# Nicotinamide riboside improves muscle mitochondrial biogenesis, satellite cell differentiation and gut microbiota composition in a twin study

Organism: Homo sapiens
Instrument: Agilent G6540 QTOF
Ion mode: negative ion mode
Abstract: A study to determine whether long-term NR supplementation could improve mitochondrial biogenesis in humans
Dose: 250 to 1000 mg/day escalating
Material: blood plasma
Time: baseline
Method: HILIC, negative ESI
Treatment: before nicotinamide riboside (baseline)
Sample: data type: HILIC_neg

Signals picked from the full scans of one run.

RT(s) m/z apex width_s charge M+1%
338 384.936 1.9e3 2 - -
338 520.912 1.5e3 3 - -
339 248.961 4.0e3 8 - -
343 358.998 1.5e3 8 - -
344 130.062 1.7e3 2 - -
348 406.995 1.5e3 2 - -
356 118.051 4.6e3 3 - -
364 170.991 2.8e3 4 - -
367 338.990 1.5e3 4 - -
368 326.990 1.5e3 38 - -
376 294.984 1.5e3 3 - -
376 145.062 3.4e4 3 - -
376 313.113 4.6e3 3 - -
376 213.049 2.7e3 4 - -
376 276.993 1.7e3 31 - -
376 358.997 1.5e3 10 - -
378 231.932 4.4e3 23 - -
379 104.035 2.0e3 2 - -
379 218.989 1.5e3 15 - -
382 138.985 3.9e3 10 - -
384 343.996 3.7e4 10 1 15
384 1037.021 4.4e3 7 1 42
384 712.996 2.7e3 15 1 31
384 689.005 2.3e3 8 - -
384 1059.004 2.0e3 10 - -
384 1035.013 1.9e3 7 - -
384 1383.026 1.5e3 7 1 58
385 691.012 8.6e3 8 1 28
385 690.005 3.9e3 9 - -
385 342.000 2.4e3 10 - -
385 1036.017 2.4e3 7 - -
385 366.988 2.0e3 26 - -
385 187.942 1.8e3 13 - -
385 1033.994 1.6e3 13 - -
386 291.084 1.5e3 6 - -
391 146.046 2.1e3 2 - -
391 174.089 1.8e3 2 - -
402 215.068 1.8e3 4 - -
403 244.989 1.7e3 6 - -
412 356.995 1.6e3 34 - -
